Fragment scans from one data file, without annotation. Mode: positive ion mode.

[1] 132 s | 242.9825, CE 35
MZ                 RelativeIntensity
86.0966            1.7
98.0966            2.6
147.1167           1.4
161.1325           1.3
165.1022           2.1
174.9380           2.3
200.0706           6.7
201.0788           1.9
201.1021           1.4
201.9558           22.7
219.9663           100.0
220.0052           1.7
220.9688           4.5
224.1281           1.3
224.1640           2.7
225.0749           2.8
225.1223           1.6
225.1592           4.0

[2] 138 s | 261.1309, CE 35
MZ                 RelativeIntensity
135.0023           56.8
148.0033           19.4
170.9962           61.1
173.0115           16.6
181.1080           59.5
188.9955           23.9
189.0065           100.0
207.0174           23.0
233.0437           16.9
237.9079           27.5
239.0510           52.3
242.1384           23.9
242.9615           43.9
243.0165           28.1
243.2106           35.1
243.9658           17.1
244.1179           27.0
252.0644           16.6

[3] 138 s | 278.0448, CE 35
MZ                 RelativeIntensity
145.0578           2.2
219.0172           8.2
221.1169           2.8
233.0333           4.9
233.0696           2.6
235.1689           3.5
237.0178           47.6
251.0687           2.3
253.9993           4.9
255.0286           100.0
256.0321           3.6
259.0491           2.4
259.2056           3.4
260.1138           4.2
260.1497           2.3
260.9906           3.1
261.1600           3.6
273.0392           13.1

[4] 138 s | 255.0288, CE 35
MZ                 RelativeIntensity
123.0553           2.5
158.9964           1.0
195.1378           0.8
196.8651           0.8
210.0038           1.1
219.0174           0.8
219.2105           1.5
226.9958           1.4
228.0144           1.1
229.0269           0.8
233.0512           3.1
236.0903           2.1
237.0181           34.2
237.1226           1.1
237.2211           3.6
238.0219           1.1
238.0708           2.5
255.0287           100.0

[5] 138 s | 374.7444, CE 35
MZ                 RelativeIntensity
154.0862           36.1
155.0895           3.1
172.0968           100.0
173.1002           7.3
246.1336           2.1
263.1601           65.4
264.1636           6.4
272.1969           4.7
288.1913           2.3
289.1995           47.4
289.7010           12.2
290.2072           14.6
302.2070           2.9
310.7208           2.5
315.2389           2.8
343.2101           1.8
352.2153           5.0
365.7390           4.6

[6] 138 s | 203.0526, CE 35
MZ                 RelativeIntensity
85.0282            16.2
102.0913           21.9
114.9715           20.1
138.0548           28.1
143.0313           26.1
144.0113           26.4
144.1017           16.6
145.0494           16.2
156.0654           30.2
156.1381           17.6
157.0429           44.3
160.9643           19.7
162.0218           97.0
175.0275           20.1
178.9749           26.9
184.0602           86.7
186.0218           100.0
193.0378           27.1

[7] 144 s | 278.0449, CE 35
MZ                 RelativeIntensity
124.9911           2.2
149.0234           10.2
167.0339           5.9
172.9735           2.2
218.9790           2.3
219.0175           5.9
230.9805           2.4
235.1692           2.1
237.0181           34.5
248.9916           16.4
249.9950           5.0
255.0287           100.0
256.0324           6.3
260.2367           2.3
260.9959           4.8
261.1598           4.6
267.0023           7.4
273.0393           13.6

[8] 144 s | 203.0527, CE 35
MZ                 RelativeIntensity
60.0446            6.0
84.9598            15.9
85.0285            5.9
143.0315           11.4
144.1020           10.9
145.0495           7.6
156.1018           10.0
156.1382           8.2
156.1747           12.6
158.1175           12.2
162.0219           7.7
162.0549           11.4
178.0539           100.0
184.0967           9.4
184.1332           7.3
186.0220           50.2
186.0759           6.0
196.0644           19.0

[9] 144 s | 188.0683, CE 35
MZ                 RelativeIntensity
84.9597            35.4
86.0965            16.7
128.0706           22.6
129.0911           21.6
141.0659           65.7
141.1467           16.7
142.0863           23.7
142.1227           100.0
142.1590           92.5
143.0467           56.4
143.1178           16.8
146.0602           62.5
152.0706           16.2
160.0757           17.0
166.0075           68.5
170.0811           94.8
170.1176           29.4
170.9964           48.8

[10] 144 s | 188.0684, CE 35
MZ                 RelativeIntensity
84.9596            14.0
105.0697           13.3
128.0707           36.6
140.0707           15.4
141.1467           20.0
142.0864           22.2
142.1227           100.0
142.1590           23.4
145.1010           11.0
146.0600           50.0
152.0704           15.4
160.0759           23.0
160.0967           14.0
166.0076           98.0
169.1052           13.5
170.0600           13.1
170.0812           96.5
170.1176           26.6

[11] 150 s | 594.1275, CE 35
MZ                 RelativeIntensity
210.0487           100.0
211.0522           4.1
407.0293           1.4
407.0655           27.1
408.0686           2.4
409.0665           1.3
411.0628           1.3
430.0549           1.9
431.0576           1.1
447.0582           10.9
448.0635           1.1
503.0703           1.5
576.1158           1.1
577.0472           4.0
594.1284           1.6

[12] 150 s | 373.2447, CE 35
MZ                 RelativeIntensity
154.0863           32.6
166.1074           6.3
172.0967           17.5
197.1284           30.3
270.1815           9.8
279.1871           9.5
288.1916           32.5
290.6943           20.8
300.7081           8.6
318.7075           7.1
327.2210           6.0
327.7126           100.0
328.2145           30.6
328.7165           5.9
342.2029           15.0
364.2392           90.3
364.7348           43.6
367.2348           8.8

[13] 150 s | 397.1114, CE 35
MZ                 RelativeIntensity
210.0497           100.0
211.0533           5.1
250.0427           9.6
290.0866           2.0
291.0889           1.8
314.0338           2.6
323.0392           2.3
332.0441           2.6
335.0830           1.3

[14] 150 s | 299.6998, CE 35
MZ                 RelativeIntensity
154.0862           24.0
155.0896           1.8
171.1129           2.3
172.0968           18.5
197.1285           11.0
214.1550           3.1
215.1390           44.9
216.1428           3.6
232.1656           5.1
269.1734           100.0
270.1763           4.1
278.1785           2.1
281.2477           1.5
281.6891           5.0
290.6945           94.7
291.1872           6.5
291.1958           5.8
291.6865           4.9

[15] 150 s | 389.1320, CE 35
MZ                 RelativeIntensity
173.0418           59.2
174.0451           2.4
180.0112           4.0
198.0219           1.9
224.0011           2.8
251.0788           6.2
269.0894           5.7
298.0252           2.0
298.1046           16.1
299.0212           3.2
299.1082           2.0
316.1152           100.0
317.1186           9.5
328.0634           2.6
345.0898           7.8
361.0223           2.0
371.0696           2.1
372.1049           5.3

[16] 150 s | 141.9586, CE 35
MZ                 RelativeIntensity
70.0652            4.8
72.0809            2.3
74.0601            3.9
81.0700            11.1
86.0601            6.4
96.0808            13.9
97.9688            25.3
100.0757           2.3
113.9637           100.0
114.0662           4.8
114.0914           10.5
116.9719           4.0
118.9673           6.4
124.0394           2.4
124.0757           9.6
124.1120           2.8
131.9742           16.0
141.9586           64.7

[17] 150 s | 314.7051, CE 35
MZ                 RelativeIntensity
154.0863           3.5
171.1131           1.5
172.0968           1.3
196.1444           3.3
214.1550           3.8
243.1616           1.5
251.1733           3.2
278.1813           1.1
296.6946           1.2
297.1861           10.8
297.6880           3.9
299.7000           1.3
305.7000           27.0
306.1917           100.0
306.6925           27.0
307.1939           5.2

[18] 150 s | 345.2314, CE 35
MZ                 RelativeIntensity
118.0863           7.3
135.1127           13.6
154.0862           20.6
172.0968           31.7
197.1285           8.9
215.1389           28.9
227.1392           11.2
232.1658           7.2
251.1733           23.5
278.1785           64.8
299.6996           81.3
300.2012           25.2
314.7047           13.5
321.9431           8.9
323.7098           15.7
336.2262           50.8
336.7174           100.0
337.2191           28.2

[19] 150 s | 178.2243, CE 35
MZ                 RelativeIntensity
56.9648            34.2
105.0696           11.2
118.0651           38.1
121.1011           11.8
132.0807           100.0
136.0756           16.7
149.0274           57.7
150.0549           12.7
150.0914           36.1
151.0864           14.2
160.0753           26.6
161.0708           13.3
161.1072           11.2
161.1324           12.8
166.9998           15.2
167.0380           32.8
168.9955           18.3
170.0036           11.5

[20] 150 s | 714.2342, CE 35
MZ                 RelativeIntensity
210.0502           18.0
474.9382           5.5
527.0082           60.5
528.0131           9.5
545.0178           9.5
548.9959           8.9
549.1555           100.0
550.1583           20.1
550.9636           8.4
551.9646           6.8
567.0047           9.6
585.5015           4.0
594.2615           26.2
623.0140           76.3
624.0160           15.2
654.0860           6.2
656.0864           6.7
696.0685           5.5

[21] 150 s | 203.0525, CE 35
MZ                 RelativeIntensity
60.0444            28.5
85.0284            20.8
102.0913           23.1
114.9714           21.6
131.0160           20.2
143.0313           28.7
145.0494           26.4
156.0656           26.9
156.1381           33.8
157.0428           19.7
158.0964           41.0
160.0756           100.0
160.9642           34.2
162.0218           47.2
178.0538           49.0
184.0604           59.6
184.0751           21.4
186.0219           59.6

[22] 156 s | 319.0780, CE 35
MZ                 RelativeIntensity
132.1019           1.1
188.0738           8.8
196.0943           7.9
197.0978           4.0
198.0582           100.0
198.0990           6.5
199.0617           6.0
199.1080           4.4
243.1339           1.8
301.2140           5.7
311.6814           6.4

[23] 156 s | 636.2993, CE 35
MZ                 RelativeIntensity
333.1663           20.0
351.1768           18.9
438.2090           13.1
491.2358           17.7
504.7516           12.0
509.2462           11.5
520.7376           25.6
521.2336           23.3
529.7430           100.0
530.2441           43.0
564.2554           24.8
570.2720           20.2
618.2649           24.2
618.7807           31.3
619.2781           17.7
627.2932           25.5
627.7872           48.5
628.2873           15.6

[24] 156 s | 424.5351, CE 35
MZ                 RelativeIntensity
283.1326           8.0
309.1446           38.3
311.1440           7.2
318.1498           53.2
319.1558           18.3
332.1638           11.3
337.1560           24.4
337.6577           7.7
340.6771           21.9
346.1612           70.6
346.6626           23.4
354.6745           100.0
355.1758           36.0
374.6721           9.7
383.1853           30.4
383.6866           12.1
403.1755           7.2
412.8570           12.4

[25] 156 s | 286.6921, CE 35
MZ                 RelativeIntensity
154.0863           2.4
171.1129           4.0
172.0969           2.1
189.1235           2.1
196.1445           1.7
205.1500           8.7
206.1433           13.3
213.1712           1.2
214.1551           63.5
215.1580           1.3
231.1816           2.2
256.0507           4.0
269.0587           11.7
269.1732           38.4
270.1780           1.7
278.1791           100.0
279.1812           1.4

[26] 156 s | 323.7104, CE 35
MZ                 RelativeIntensity
153.1022           9.8
154.0862           52.4
155.0898           3.3
171.1128           100.0
172.0968           35.6
172.1161           6.5
173.1003           2.4
179.1178           2.7
189.1234           5.0
196.1442           2.9
238.0161           4.5
252.1675           3.4
262.1761           26.4
287.0688           3.4
305.2477           3.1
314.7051           24.1
315.1960           37.7
315.6975           10.3

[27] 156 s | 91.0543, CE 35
MZ                 RelativeIntensity
53.0636            3.5
62.8952            4.0
70.0125            5.0
72.0807            50.5
72.9372            100.0
79.0178            36.0
88.0231            12.5

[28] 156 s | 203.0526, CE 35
MZ                 RelativeIntensity
84.9598            24.0
85.0285            6.4
102.9703           8.5
143.0315           12.1
144.0655           12.0
145.0496           8.4
156.0655           7.0
156.1019           10.1
156.1746           10.9
160.0757           9.5
160.9644           11.8
163.0027           7.0
178.9749           12.7
184.0605           10.5
184.0967           9.1
184.1332           8.3
186.0219           100.0
186.0759           9.0

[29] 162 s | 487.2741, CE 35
MZ                 RelativeIntensity
154.0861           1.3
255.1315           100.0
256.1351           7.6
396.8687           1.7
445.3135           3.8
447.2810           3.1
458.2977           4.8
468.2823           4.4
469.1997           2.6
469.2816           2.9
469.3141           7.1
469.3612           18.5
470.1812           2.3
470.3408           7.5

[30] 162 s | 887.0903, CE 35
MZ                 RelativeIntensity
782.0538           34.0
782.3866           40.4
800.0632           27.6
805.7331           79.1
806.0672           100.0
806.4012           61.8
809.9478           83.0
810.4486           66.5
842.7432           41.8
843.0774           55.7
843.4112           34.3
848.7461           68.9
849.0813           91.6
849.4154           57.6
874.4686           41.3
874.9703           36.0
875.0822           26.7
875.7476           35.5

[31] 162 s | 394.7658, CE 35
MZ                 RelativeIntensity
154.0862           20.8
172.0968           3.5
197.1285           10.1
215.1390           37.6
216.1426           3.6
300.7074           8.2
313.2235           5.2
331.2338           5.4
335.7339           3.7
336.2250           7.3
349.2335           8.6
364.2393           11.0
364.7409           3.7
367.2339           3.5
385.2454           5.4
385.7604           100.0
386.2619           34.4
386.7637           6.9

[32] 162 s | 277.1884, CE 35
MZ                 RelativeIntensity
154.0863           49.6
172.0969           100.0
184.1207           57.8
193.1260           26.5
197.1286           8.7
206.1435           11.3
214.1551           8.6
215.1390           37.1
228.8304           22.8
229.1648           8.3
250.8340           26.1
251.1672           9.6
256.8376           98.9
257.1719           43.4
265.1814           41.0
265.8438           9.8
267.1722           8.8
269.1734           85.7

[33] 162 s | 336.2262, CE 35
MZ                 RelativeIntensity
154.0862           10.1
172.0968           4.8
197.1285           6.2
215.1390           28.6
216.1425           2.6
232.1656           1.5
242.1681           12.1
273.1955           1.2
296.6944           1.9
299.6996           7.0
300.2011           1.8
305.6997           15.4
306.2019           4.2
318.2158           3.3
318.7081           1.3
327.2208           100.0
327.7218           26.3
328.2194           5.2

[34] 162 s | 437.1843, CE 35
MZ                 RelativeIntensity
380.9755           8.3
398.8415           11.0
399.1699           53.4
399.8378           10.6
407.8475           22.3
408.1813           11.6
421.5048           73.8
421.8391           50.2
422.1727           22.2
425.5048           53.4
425.8364           56.5
426.1697           26.7
426.5024           10.4
427.1803           40.8
427.5144           23.2
427.8480           8.6
431.5083           100.0
431.8426           29.8

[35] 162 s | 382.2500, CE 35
MZ                 RelativeIntensity
154.0862           23.1
172.0968           10.4
270.1812           13.2
288.1917           57.7
299.6996           10.0
315.1966           15.2
327.7128           9.8
331.2340           32.2
336.7181           18.3
342.2022           100.0
343.2052           16.0
351.7232           34.9
360.7287           13.3
361.2455           31.0
367.2339           14.8
373.2446           94.1
373.7377           63.0
374.2380           17.4

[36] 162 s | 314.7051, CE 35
MZ                 RelativeIntensity
102.0921           1.3
154.0862           4.8
171.1141           3.3
172.0974           2.6
184.1221           1.2
197.1300           1.6
242.1698           1.6
258.2525           1.1
260.1701           1.6
269.1732           100.0
270.1761           4.2
297.1476           1.4
297.1921           1.2
297.2260           1.2
304.7032           1.3
305.6997           5.7
306.1911           17.7
306.6924           5.3

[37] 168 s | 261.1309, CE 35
MZ                 RelativeIntensity
135.0027           11.8
149.1322           9.9
188.9840           10.3
190.0084           14.4
201.0070           25.2
214.1435           28.4
219.0172           22.4
221.0131           21.2
233.1651           16.0
237.9083           15.8
238.0159           100.0
239.0202           8.9
242.1021           9.7
242.1388           14.4
243.0975           22.5
243.1354           12.2
243.2106           34.1
244.1178           12.4

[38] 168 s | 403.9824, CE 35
MZ                 RelativeIntensity
171.1363           0.6
273.0384           3.6
291.0499           1.1
348.9418           0.8
359.1217           0.6
359.9699           0.9
360.9409           2.9
361.9477           0.6
367.3348           1.0
367.9906           1.6
375.0612           0.5
378.9515           2.6
380.7926           0.5
385.3461           3.8
385.9715           11.8
386.3494           1.2
386.9746           0.8
403.9821           100.0

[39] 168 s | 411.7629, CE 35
MZ                 RelativeIntensity
154.0862           36.9
172.0968           100.0
173.1001           7.8
263.1601           89.6
264.1636           8.8
326.2178           69.7
326.7190           19.9
329.2127           17.4
329.7139           6.2
330.2018           18.4
342.2022           8.3
343.2054           6.1
352.2151           45.2
352.7165           14.6
376.1503           11.7
401.7594           8.3
402.7582           10.6
403.2335           8.9

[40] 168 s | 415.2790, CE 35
MZ                 RelativeIntensity
154.0862           20.2
172.0968           22.1
197.1285           10.3
215.1390           31.8
232.1656           13.3
299.6996           10.7
312.2156           9.2
321.2207           62.3
321.7222           18.1
329.7340           9.8
384.7524           10.0
385.2464           5.3
397.2682           7.2
397.7624           6.6
406.2736           100.0
406.7668           92.4
407.2670           28.7
407.7681           5.3

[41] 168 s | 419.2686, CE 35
MZ                 RelativeIntensity
154.0863           12.1
166.1073           25.8
172.0968           14.5
288.1919           8.5
325.2095           8.3
327.7129           13.9
336.7180           38.4
337.2198           10.0
342.2021           8.6
362.2284           43.0
367.2337           7.3
385.2445           91.7
386.2478           14.0
388.7417           37.3
389.2432           14.6
401.2380           16.9
410.2628           100.0
410.7644           35.5

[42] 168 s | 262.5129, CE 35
MZ                 RelativeIntensity
154.0863           13.0
171.1127           2.7
172.0968           37.4
173.1002           2.9
184.1207           100.0
185.1235           2.5
189.1235           3.8
193.1259           32.7
196.1444           9.8
197.1285           2.6
208.8138           2.6
214.1550           13.4
239.1867           10.2
245.2265           3.8
250.8340           61.1
251.1631           23.7
256.8374           3.8
257.1969           2.5

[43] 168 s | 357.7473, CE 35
MZ                 RelativeIntensity
154.0862           23.9
172.0967           6.7
197.1284           15.4
215.1389           61.2
216.1425           5.1
244.1403           13.5
264.1908           7.9
288.1920           2.5
327.2206           22.8
327.7226           6.1
329.2294           13.8
336.2260           5.6
339.7362           2.6
340.2296           2.7
348.2603           2.3
348.7417           100.0
349.2431           30.9
349.7370           6.5

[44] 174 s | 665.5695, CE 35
MZ                 RelativeIntensity
217.0802           17.2
245.0752           31.2
586.7924           19.8
587.0427           23.5
587.2932           15.2
600.0488           15.8
600.2996           17.8
604.5516           79.8
604.8021           100.0
605.0526           66.4
605.3030           28.0
629.0008           28.7
629.3346           29.2
629.6689           14.9
632.3097           18.7
632.5601           24.5
632.8107           16.7
656.8137           16.2

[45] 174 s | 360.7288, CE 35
MZ                 RelativeIntensity
153.1021           6.9
154.0862           79.9
155.0895           3.7
171.1128           100.0
172.0968           99.5
173.1000           7.3
175.1188           3.1
262.1759           50.0
263.1601           60.3
264.1636           4.3
275.1837           17.1
288.1915           13.7
288.6831           6.3
301.0477           5.2
319.0584           6.5
342.3079           12.6
343.1992           4.0
352.2143           9.9

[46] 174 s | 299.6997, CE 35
MZ                 RelativeIntensity
128.1069           1.7
154.0863           31.0
155.0896           2.6
171.1128           1.8
172.0968           100.0
173.1002           6.8
189.1234           16.0
206.1431           1.2
214.1550           1.7
215.1389           1.4
227.1627           2.2
269.1733           7.0
281.2479           1.4
290.2030           2.7
290.6945           59.0
291.1850           47.9
291.6866           11.1
292.1891           2.2

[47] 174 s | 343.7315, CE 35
MZ                 RelativeIntensity
154.0862           2.8
172.0967           2.0
197.1284           1.3
215.1390           4.1
232.1653           1.3
299.6996           7.3
300.2013           2.5
303.1368           1.2
325.7208           2.1
326.2115           1.8
329.7340           3.3
334.7262           100.0
335.2254           29.4
335.7218           6.9
336.2226           1.8

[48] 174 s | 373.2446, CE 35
MZ                 RelativeIntensity
154.0862           13.0
172.0968           13.4
215.1389           5.3
232.1655           6.8
270.1812           21.3
279.1861           20.0
299.6994           6.6
327.7127           6.8
336.7177           8.2
342.2020           7.5
342.7179           46.7
343.2189           13.0
361.2444           47.2
362.2478           7.7
364.2391           100.0
364.7405           34.5
365.2420           6.6
367.2331           5.1

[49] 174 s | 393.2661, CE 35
MZ                 RelativeIntensity
154.0862           7.7
171.1127           2.5
172.0968           12.0
196.1444           5.7
214.1549           3.1
290.2022           4.1
290.6929           2.4
299.2076           14.8
299.7095           3.3
352.1932           3.1
363.2310           4.9
375.2551           5.2
375.7473           10.3
376.2473           4.2
384.2606           100.0
384.7541           85.4
385.2539           24.9
385.7554           4.9

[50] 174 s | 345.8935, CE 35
MZ                 RelativeIntensity
154.0862           38.3
172.0967           100.0
173.1002           7.6
197.1284           5.7
221.1389           6.9
230.1442           46.6
244.1694           40.9
263.1600           21.1
276.1775           9.0
278.1789           6.6
288.1916           16.1
289.1994           63.2
289.7009           14.7
290.2057           6.3
336.2284           14.1
336.7175           22.9
337.2195           7.4
339.2228           5.7

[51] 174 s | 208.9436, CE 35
MZ                 RelativeIntensity
94.0652            7.2
162.0913           3.6
163.0867           3.6
166.8986           6.3
168.8958           5.4
181.0969           6.1
184.9092           5.4
184.9528           3.0
184.9691           10.2
185.9609           9.7
186.9061           4.1
189.9565           3.8
190.0865           3.4
190.8725           12.3
191.0719           5.1
192.0654           58.6
203.9715           3.2
208.9437           100.0

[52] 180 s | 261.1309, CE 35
MZ                 RelativeIntensity
104.0527           51.6
130.0497           52.0
149.1322           9.6
172.0424           77.4
214.1435           8.7
215.0845           37.7
216.0689           21.3
219.0170           13.3
221.0132           11.1
234.0794           15.7
237.9081           18.6
238.0159           50.5
242.1384           10.9
243.0430           11.6
243.1349           10.1
243.2105           25.2
244.0636           100.0
244.1180           13.8

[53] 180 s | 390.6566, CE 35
MZ                 RelativeIntensity
130.0496           3.2
148.0602           11.5
149.0231           3.9
181.1081           4.2
235.0823           4.9
253.0929           54.4
254.0966           4.9
285.1192           16.7
303.1324           100.0
304.1348           4.0
307.1036           3.3
317.1298           81.7
326.1351           49.4
342.1405           7.3
367.6538           5.0
381.1670           3.3
381.6511           41.9
382.1523           13.2

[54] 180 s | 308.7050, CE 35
MZ                 RelativeIntensity
154.0863           52.6
155.0896           4.1
172.0969           100.0
173.1002           7.2
189.1235           12.0
197.1285           17.5
214.1552           3.8
215.1390           69.4
216.1426           6.4
232.1656           9.1
269.1737           7.3
278.1787           64.5
279.1816           3.0
290.6944           14.2
291.1864           6.2
299.6998           94.1
300.1907           68.4
300.6918           15.9

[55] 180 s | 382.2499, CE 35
MZ                 RelativeIntensity
154.0862           28.8
172.0968           10.8
197.1284           23.0
215.1389           100.0
216.1426           8.7
263.1599           9.8
288.1917           11.5
296.7048           9.2
306.2023           74.0
307.2056           9.1
315.1968           6.7
336.7180           77.7
337.2195           22.2
351.7232           17.2
352.2247           5.8
367.2337           7.5
373.2445           52.2
373.7416           21.3

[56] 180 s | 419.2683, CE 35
MZ                 RelativeIntensity
154.0862           28.6
166.1073           32.9
197.1284           22.7
215.1389           100.0
216.1424           8.3
306.2022           93.3
307.2055           10.6
312.2023           11.6
333.7232           4.1
336.7180           99.9
337.2195           29.3
337.7207           5.3
367.2337           16.9
368.2369           3.7
388.7421           3.8
401.2384           9.6
410.2628           14.5
410.7649           5.0

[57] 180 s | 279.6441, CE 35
MZ                 RelativeIntensity
128.1070           7.4
154.0863           15.7
172.0968           7.5
185.0941           10.7
194.0994           100.0
207.0891           27.0
215.1392           3.7
243.1273           6.0
243.2107           3.8
246.0648           3.6
249.1166           7.4
253.0861           3.8
258.1230           25.8
261.2213           7.7
262.1351           14.0
263.1027           5.3
270.1812           5.1
271.1402           40.0

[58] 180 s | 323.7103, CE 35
MZ                 RelativeIntensity
154.0862           5.5
171.1128           3.9
172.0968           2.8
196.1445           12.5
214.1551           12.5
242.1681           6.5
243.1615           10.6
251.1733           44.1
287.2078           4.1
288.1923           3.8
305.2184           26.3
305.6998           11.1
306.1912           20.6
306.6929           7.2
314.7052           66.5
315.1970           100.0
315.6976           22.9
316.1995           3.6

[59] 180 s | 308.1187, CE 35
MZ                 RelativeIntensity
244.1178           1.3
261.1597           2.5
262.1285           3.3
277.0999           1.3
286.1053           100.0
287.1076           3.3
290.1228           4.3

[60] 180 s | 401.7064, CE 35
MZ                 RelativeIntensity
175.1189           44.1
197.1283           8.1
215.1387           6.6
225.1232           12.9
243.1341           6.2
246.1560           13.0
258.1083           13.3
303.1016           10.0
303.1773           100.0
304.1809           11.3
353.1816           93.8
354.1848           15.8
383.3305           16.4
383.6947           21.8
384.1900           13.2
392.2158           6.2
392.7003           65.1
393.2016           10.4

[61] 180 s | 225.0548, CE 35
MZ                 RelativeIntensity
100.1121           14.5
170.0964           4.5
178.0721           4.8
182.9617           3.6
184.0279           82.6
185.0315           3.5
197.1282           3.3
200.9723           10.8
201.0066           3.4
201.9720           4.0
202.0385           100.0
202.8954           3.5
203.0422           4.5
206.0809           3.8
206.1175           3.5
207.1121           8.4
208.0968           5.4
220.0491           10.0

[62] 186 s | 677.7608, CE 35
MZ                 RelativeIntensity
245.0757           14.8
520.2065           36.5
520.7078           16.4
546.7198           16.7
555.7250           100.0
556.2263           45.0
556.7277           9.3
580.2466           26.0
611.2412           21.9
611.7423           11.5
620.2464           30.7
620.7477           15.7
646.7415           17.0
647.2430           9.3
659.7496           21.5
660.2482           22.1
668.7546           63.2
669.2533           33.9

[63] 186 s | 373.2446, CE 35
MZ                 RelativeIntensity
154.0862           31.7
172.0968           9.2
197.1285           22.7
215.1390           100.0
216.1425           8.9
279.1862           7.1
287.6997           8.1
288.1900           6.0
306.2024           53.1
307.2058           5.9
336.7181           20.8
337.2197           6.6
342.7179           18.4
343.2197           6.5
364.2393           82.7
364.7409           27.4
365.2462           6.0
367.2338           6.7

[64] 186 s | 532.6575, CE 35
MZ                 RelativeIntensity
181.0601           14.8
199.0705           3.1
217.0814           62.5
245.0764           100.0
246.0794           6.1
298.1026           2.9
316.1133           19.7
506.2491           3.5
513.8458           6.6
517.4491           3.2
518.5182           5.4
518.7694           2.7
521.8497           2.4
522.0503           7.8
522.2500           3.1
525.4527           12.7
525.6527           20.4
525.8519           12.1

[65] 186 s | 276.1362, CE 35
MZ                 RelativeIntensity
85.0276            1.7
100.1114           100.0
101.1148           2.5
145.0490           1.4
184.0518           2.0
217.1067           2.4
220.0732           5.2
252.8725           1.2

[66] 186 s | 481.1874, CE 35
MZ                 RelativeIntensity
181.0606           16.8
199.0708           6.7
217.0817           57.6
245.0766           100.0
246.0800           10.0
270.1085           2.5
298.1037           7.4
316.1134           32.0
317.1168           2.6
373.1345           2.7
427.1745           8.0
446.1726           3.3
463.1768           3.1
469.1799           31.2
469.5128           24.7
469.8461           8.3

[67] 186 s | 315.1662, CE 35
MZ                 RelativeIntensity
172.0968           1.6
183.1126           5.2
187.1117           2.0
201.1107           26.7
201.1232           17.5
219.0289           3.2
229.1181           100.0
230.1216           8.5
244.0256           4.2
255.9820           1.7
258.2507           2.3
275.0213           1.7
285.0862           2.3
286.2821           3.6
294.0914           14.2
296.2305           2.9
297.1242           5.1
305.0695           2.0

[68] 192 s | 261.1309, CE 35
MZ                 RelativeIntensity
104.0522           14.9
127.0496           16.6
128.0528           9.8
130.0494           13.2
135.0023           27.9
215.0845           100.0
219.8977           20.9
221.0136           11.2
237.9082           46.8
238.0160           38.4
242.1022           11.8
242.1391           13.1
243.0426           22.7
243.1359           8.9
243.1739           9.8
243.2106           20.7
244.0639           10.3
244.1182           15.4

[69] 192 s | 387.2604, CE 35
MZ                 RelativeIntensity
154.0862           19.1
172.0967           23.2
197.1284           9.5
215.1390           32.5
245.1495           14.9
288.1918           14.1
293.2019           13.1
293.7029           4.2
301.7154           7.5
356.7335           12.9
357.2334           4.8
365.2468           15.4
365.7484           5.5
368.3392           7.4
369.3500           3.9
378.2548           100.0
378.7563           34.2
379.2573           5.9

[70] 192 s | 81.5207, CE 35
MZ                 RelativeIntensity
53.0386            1.1
55.0543            4.3
56.9649            17.0
61.0073            1.4
70.0127            19.9
79.0179            100.0

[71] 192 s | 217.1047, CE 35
MZ                 RelativeIntensity
80.9478            17.3
84.0806            8.7
126.0912           32.8
155.0701           15.2
172.0055           8.9
174.0211           39.5
174.9687           32.4
175.0078           21.0
186.9688           12.5
188.9845           15.2
190.0162           8.9
194.0110           14.0
194.9739           9.3
198.1123           100.0
198.9687           10.0
199.1169           11.2
200.0916           16.3
200.1279           27.3

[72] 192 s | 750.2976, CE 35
MZ                 RelativeIntensity
226.1186           7.7
244.1291           4.7
281.0800           6.7
355.1609           11.2
360.1224           4.7
373.1716           8.6
378.1327           87.7
379.1359           8.5
506.2275           16.3
585.2509           49.6
586.2547           7.6
621.2541           9.5
668.2879           7.1
686.2985           100.0
687.3014           21.1
714.2756           5.8
732.2861           29.7
733.2883           6.2

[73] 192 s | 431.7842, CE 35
MZ                 RelativeIntensity
154.0861           10.0
171.1127           5.0
172.0968           6.6
215.1389           5.9
232.1654           6.1
337.7257           5.5
346.2387           5.2
367.2335           9.2
385.2444           100.0
386.2479           16.9
387.2601           54.3
388.2633           9.1
395.2581           4.5
401.2574           28.0
401.7589           10.1
422.7787           78.5
423.2802           27.4
423.7823           6.7

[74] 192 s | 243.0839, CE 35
MZ                 RelativeIntensity
102.0912           5.3
114.0661           12.5
116.0704           2.9
123.1167           6.5
169.0471           2.9
193.1383           29.6
197.1283           12.5
197.1646           100.0
198.1124           2.6
198.1683           4.2
202.0385           6.8
213.0440           3.2
215.0521           2.7
215.1517           4.4
219.8750           2.9
219.9661           8.2
221.0334           2.6
225.1232           2.6
